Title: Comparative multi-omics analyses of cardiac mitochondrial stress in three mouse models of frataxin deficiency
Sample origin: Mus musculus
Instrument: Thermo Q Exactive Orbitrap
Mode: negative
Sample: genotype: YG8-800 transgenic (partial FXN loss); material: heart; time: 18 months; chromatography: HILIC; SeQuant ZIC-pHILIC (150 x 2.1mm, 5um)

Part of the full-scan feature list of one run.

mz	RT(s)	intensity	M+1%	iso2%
155.002	32	4.9e5	-	-
155.002	49	4.7e5	-	-
109.004	57	7.6e6	-	-
155.002	91	4.2e5	-	-
434.266	113	8.9e5	25	4
374.245	113	7.5e5	22	3
426.965	125	2.8e6	8	-
146.987	125	8.0e5	-	-
168.989	127	7.9e7	3	-
212.979	127	4.1e7	4	-
274.979	127	9.8e5	5	-
239.129	127	6.6e5	14	-
88.004	127	6.2e5	-	-
155.002	127	4.3e5	-	-
236.096	129	9.8e5	10	5
239.165	134	4.2e5	16	-
230.997	139	2.5e7	8	4
151.040	139	9.5e5	10	-
213.150	140	5.5e5	14	-
162.982	141	1.7e6	3	-
171.139	143	8.3e5	12	-
118.992	143	7.1e5	-	-
157.123	150	2.3e6	10	-
187.134	153	5.8e5	11	-
239.032	164	4.6e6	7	1
214.988	164	9.2e5	5	31
149.001	164	6.5e5	2	-
143.108	168	1.8e6	9	-
138.020	168	4.3e5	7	-
144.992	171	6.0e5	-	-
242.176	172	1.2e6	14	-
159.102	173	1.0e6	9	-
129.092	173	6.5e5	7	-
188.039	173	4.4e5	8	-
112.986	184	1.9e7	-	-
112.986	190	3.1e7	2	-
246.992	195	9.9e5	8	6
115.076	199	5.2e5	7	-
88.004	202	6.1e5	-	-
155.017	204	6.4e5	7	-
149.994	206	1.1e7	-	-
109.004	206	6.8e6	-	-
215.038	206	1.6e6	7	5
98.949	219	1.7e6	-	-
98.949	223	2.3e6	-	-
100.946	223	9.8e5	-	-
109.004	231	7.3e6	-	-
88.004	231	6.2e5	-	-
109.004	239	6.7e6	-	-
131.071	248	6.3e5	6	-
149.994	252	1.1e7	-	-
114.936	269	1.1e6	3	48
123.902	269	4.4e5	-	-
227.067	276	4.3e5	10	-
263.044	277	4.9e5	10	34
111.020	283	2.3e6	6	-
183.066	283	6.0e5	10	-
233.103	302	1.0e6	11	1
146.966	302	4.9e5	-	-
109.004	316	6.4e6	-	-
89.024	316	6.5e5	-	-
128.035	316	6.2e5	-	-
121.029	320	1.0e6	8	-
135.971	322	4.4e5	-	-
326.110	324	1.8e7	13	2
302.066	324	8.6e6	11	31
266.089	324	3.9e6	10	1
329.085	324	2.4e6	10	2
312.095	325	6.5e5	13	-
533.186	325	6.4e5	24	4
348.092	325	4.7e5	14	-
134.047	326	8.1e6	6	-
117.056	327	4.7e5	5	-
88.004	338	6.4e5	-	-
112.052	348	2.3e6	4	-
243.062	367	8.0e6	9	1
306.058	367	2.2e6	10	2
325.065	367	6.5e5	11	-
279.039	368	3.9e6	10	33
303.083	368	1.5e6	12	2
133.992	368	8.5e5	4	4
195.087	372	6.0e5	8	-
287.161	376	2.1e6	15	2
109.004	382	5.5e6	-	-
128.035	382	6.2e5	-	-
135.031	384	6.8e6	6	-
293.052	384	6.0e5	10	-
217.034	386	7.4e5	7	-
208.986	387	4.3e5	7	33
164.072	405	7.6e6	10	-
103.040	407	1.5e6	4	-
177.040	417	3.1e6	-	-
87.009	417	8.7e5	3	-
88.004	417	7.0e5	-	-
158.119	418	7.6e5	10	-
169.098	418	5.0e5	9	-
202.108	418	4.6e5	9	-
130.087	419	1.8e7	0	-
131.091	419	1.1e6	3	-
180.034	423	1.5e6	6	4
149.994	428	6.9e6	-	-
109.004	428	4.7e6	-	-
151.015	428	2.4e6	-	-
155.002	428	5.5e5	-	-
267.073	434	9.6e6	11	1
218.103	435	2.3e7	10	1
437.214	435	4.2e6	19	3
309.113	435	1.2e6	12	4
281.099	435	1.1e6	10	2
254.080	435	7.1e5	10	33
486.184	435	6.1e5	20	-
349.076	437	6.5e5	16	-
130.087	440	6.5e6	6	-
155.002	452	6.0e5	-	-
166.018	454	3.3e6	5	5
233.030	460	5.6e5	-	-
181.051	462	6.4e5	9	-
223.082	464	4.0e6	9	2
203.083	464	1.8e6	13	-
129.019	464	1.1e6	6	-
199.038	464	9.4e5	7	33
242.078	464	7.5e5	10	-
163.061	464	5.2e5	7	-
226.012	464	4.8e5	-	-
226.996	465	3.4e6	7	32
196.028	465	1.4e6	5	5
173.009	465	8.2e5	6	-
258.075	465	6.6e5	9	32
222.098	465	6.4e5	8	-
191.020	465	6.2e5	7	-
142.998	465	5.0e5	6	-
103.040	466	2.6e6	5	1
208.986	466	7.4e5	7	31
285.094	466	4.4e5	10	-
148.044	467	3.7e6	5	4
89.024	467	1.6e6	-	-
88.004	467	7.7e5	-	-
178.018	470	7.4e6	5	5
155.002	471	7.0e5	-	-
89.024	472	4.2e6	-	-
243.062	476	4.7e5	13	-
89.024	478	4.0e7	-	-
89.024	483	1.6e8	3	-
89.024	486	2.7e8	4	1
171.027	486	1.2e6	6	-
187.042	488	3.0e7	7	1
201.038	488	1.6e6	7	-
179.056	488	1.4e6	7	2
221.012	488	1.3e6	5	2
186.045	489	7.3e6	2	29
89.046	489	1.1e6	-	-
89.002	489	1.0e6	-	-
87.009	490	9.9e5	-	-
187.049	490	5.5e5	-	-
89.029	490	4.4e5	-	-
89.024	493	2.8e8	0	-
151.015	495	2.0e6	-	-
182.049	495	7.6e5	6	6
165.077	496	2.0e6	6	-
147.030	496	5.6e5	-	-
201.053	496	5.4e5	8	30
117.019	496	4.9e5	-	-
116.072	501	6.5e6	5	1
89.024	503	8.2e7	-	-
147.030	503	5.0e5	-	-
88.004	504	8.0e5	-	-
87.009	504	7.7e5	4	18
254.015	505	2.5e6	7	-
114.056	506	2.0e6	6	-
236.005	506	7.2e5	8	-
89.024	510	5.1e7	-	-
151.061	511	4.3e5	6	-
146.966	513	4.2e6	-	-
128.035	518	4.9e6	6	1
287.161	518	1.2e6	14	-
213.013	518	5.3e5	5	5
214.022	519	9.8e5	6	-
151.026	524	1.4e7	6	-
151.015	529	1.8e6	-	-
146.046	530	1.1e6	5	-
137.024	530	8.1e5	9	-
126.020	530	5.3e5	5	-
220.119	531	7.9e6	10	1
146.082	531	2.9e6	6	-
218.140	531	1.5e6	10	-
144.030	531	8.6e5	6	-
155.002	532	1.0e6	-	-
222.135	536	2.8e6	10	-
199.072	537	1.2e6	9	-
270.102	537	5.8e5	-	-
141.017	538	5.4e6	5	-
180.067	538	2.2e6	10	-
117.019	538	4.9e5	-	-
201.025	542	1.1e6	11	15
254.015	542	4.8e5	7	-
146.966	543	4.9e5	-	-
157.037	548	4.3e5	-	-
189.040	550	2.2e6	7	1
124.991	551	1.0e7	2	4
168.078	551	2.1e6	8	2
155.002	555	8.1e5	-	-
75.009	557	9.0e5	-	-
173.093	557	5.4e5	8	-
89.024	559	1.5e7	-	-
200.990	559	4.2e5	-	-
157.037	560	3.5e6	5	1
109.004	563	3.0e6	-	-
155.002	564	8.7e5	-	-
181.072	565	2.7e6	7	1
217.048	565	1.7e6	6	33
109.004	567	3.4e6	-	-
244.067	567	4.7e5	7	-
172.958	568	5.9e5	-	-
181.029	572	1.6e6	4	4
194.906	573	6.5e5	-	-
116.929	573	5.2e5	-	-
191.020	577	4.3e6	7	1
129.019	577	2.6e6	-	-
252.066	580	2.1e6	7	4
215.033	581	4.3e6	7	33
88.040	581	1.7e6	-	-
155.002	582	1.0e6	-	-
784.150	582	1.0e6	31	8
242.052	582	9.6e5	6	-
212.065	582	6.2e5	10	-
101.024	582	5.9e5	-	-
88.004	585	8.0e5	-	-
139.985	587	2.2e6	-	-
283.114	587	1.9e6	8	-
239.115	587	1.5e6	10	-
131.059	590	4.6e5	-	-
130.052	591	1.3e6	7	-
135.030	591	7.0e5	-	-
316.116	592	3.5e6	10	2
242.080	592	7.8e5	7	-
88.040	593	4.1e7	-	-
89.024	593	1.0e7	-	-
105.019	593	4.6e6	4	1
387.165	593	1.7e6	14	-
310.126	594	2.1e6	11	-
206.030	594	4.8e5	-	-
131.046	594	4.4e5	6	-
302.055	594	4.3e5	9	-
261.131	595	8.1e6	9	1
392.201	595	2.5e6	11	2
131.059	595	1.1e6	4	-
654.340	595	7.0e5	25	5
785.409	595	5.7e5	32	6
166.039	595	5.1e5	3	30
523.270	595	4.5e5	17	-
130.062	597	9.7e7	0	-
131.065	597	4.3e6	2	-
89.044	597	1.9e6	12	-
283.030	597	5.0e5	-	-
88.040	599	5.2e7	0	-
125.018	600	7.1e5	-	-
112.052	601	4.7e6	4	-
118.051	603	2.4e7	4	1
367.105	603	1.9e6	15	3
228.081	603	5.3e5	9	-
366.109	603	4.6e5	-	-
298.114	604	3.6e6	11	2
125.018	604	7.6e5	-	-
154.062	605	3.5e7	7	1
334.125	605	2.1e6	12	2
309.132	605	6.0e5	13	-
155.002	606	1.2e6	8	4
128.035	606	1.2e6	-	-
88.004	606	7.8e5	-	-
122.976	606	5.8e5	-	-
179.056	607	2.6e6	6	-
147.030	607	1.2e6	6	-
101.024	607	7.8e5	4	-
113.024	607	5.7e5	5	-
161.045	607	5.6e5	7	-
143.035	607	5.1e5	-	-
239.077	607	4.2e5	10	-
215.033	609	6.8e6	7	31
242.052	609	6.8e5	8	-
304.071	610	1.1e6	9	5
117.019	610	6.3e5	-	-
279.077	610	5.3e5	10	-
271.004	611	1.5e6	4	7
245.043	613	6.2e6	7	2
287.052	613	5.5e5	13	-
79.957	616	8.2e5	-	-
108.012	618	9.7e5	-	-
88.004	618	7.5e5	-	-
124.043	619	8.4e5	-	-
75.009	619	7.2e5	-	-
292.036	621	1.4e6	8	5
165.040	621	1.1e6	-	-
123.970	621	8.0e5	-	-
167.021	622	1.4e6	9	-
79.957	623	3.3e6	-	-
123.970	624	1.9e6	-	-
124.000	624	5.8e5	-	-
499.051	625	1.2e7	12	17
135.030	625	1.2e7	5	-
749.080	625	2.7e6	21	30
127.051	625	2.0e6	-	-
874.095	625	1.7e6	30	31
124.007	626	5.9e8	0	5
249.022	626	9.2e7	4	9
125.010	626	1.3e7	-	-
624.066	626	4.4e6	15	20
125.007	626	4.2e6	4	15
79.957	626	3.7e6	-	-
125.004	626	2.1e6	8	31
374.036	626	1.1e6	5	16
999.108	626	8.3e5	-	-
250.020	626	7.4e5	-	-
145.054	628	5.7e5	-	-
124.017	630	5.0e5	-	-
270.076	631	2.4e6	8	4
163.025	631	7.2e5	7	-
145.062	632	1.7e8	0	1
146.065	632	9.3e6	2	-
127.051	632	4.9e6	6	-
179.056	632	1.5e6	7	-
291.131	632	1.3e6	11	-
146.059	632	1.2e6	4	-
119.976	632	9.6e5	-	-
89.024	633	9.2e6	-	-
128.035	633	4.5e6	6	-
125.035	633	4.4e5	-	-
292.059	636	4.3e5	5	-
382.075	637	5.7e6	13	8
507.089	637	3.1e6	17	13
271.004	637	1.3e6	-	-
109.004	639	3.0e6	3	-
141.017	639	2.2e6	-	-
155.002	639	1.3e6	7	4
89.024	641	8.9e6	-	-
468.139	641	6.3e5	15	-
312.999	643	6.5e5	7	14
110.976	643	5.1e5	-	-
308.099	644	4.8e5	11	-
294.993	646	4.4e5	-	-
242.034	647	1.4e6	7	4
226.996	647	7.9e5	7	37
572.080	648	1.5e6	19	4
126.020	648	6.5e5	-	-
144.030	648	6.0e5	-	-
131.046	649	1.3e7	4	-
379.101	649	2.2e6	14	29
113.036	649	8.9e5	-	-
74.025	649	6.8e5	-	-
114.020	649	6.0e5	-	-
143.046	649	4.8e5	-	-
179.056	650	1.5e6	7	-
199.001	650	1.1e6	-	-
377.086	652	3.6e6	13	31
208.935	652	2.7e6	-	-
210.932	652	1.1e6	-	-
161.057	652	6.8e5	-	-
993.655	652	6.7e5	72	-
331.072	652	5.7e5	11	-
225.099	652	5.6e5	8	-
662.603	652	4.3e5	-	-
104.035	653	7.1e6	-	-
662.102	653	6.1e6	23	5
698.078	653	5.6e6	25	37
96.970	653	5.2e6	1	34
540.054	653	4.0e6	18	3
576.030	653	2.2e6	17	32
211.001	653	7.4e5	-	-
154.062	653	7.3e5	7	-
321.130	653	4.6e5	11	-
124.007	654	5.8e7	2	5
145.062	654	3.7e7	6	1
130.062	654	5.9e6	-	-
135.030	654	5.2e6	5	-
129.019	654	4.6e6	5	1
195.051	654	3.9e6	7	1
88.040	654	2.6e6	2	-
249.022	654	2.5e6	-	-
215.033	654	2.0e6	-	-
166.039	654	2.0e6	-	-
245.043	654	1.5e6	-	-
134.895	654	1.1e6	-	-
181.038	654	1.0e6	-	-
127.051	654	9.1e5	-	-
787.116	654	9.0e5	27	-
217.030	654	6.6e5	-	-
167.022	654	5.5e5	-	-
214.049	655	6.4e6	5	1
104.035	656	1.6e7	4	1
307.115	656	1.9e6	12	-
210.065	656	1.3e6	7	35
75.009	656	8.4e5	-	-
117.019	656	7.0e5	-	-
174.088	658	7.1e6	7	1
165.040	658	4.7e6	5	1
87.009	658	8.3e5	-	-
89.024	659	1.0e7	-	-
88.004	659	9.9e5	-	-
256.013	660	4.6e5	-	-
254.015	660	4.4e5	-	-
424.033	661	6.1e5	13	-
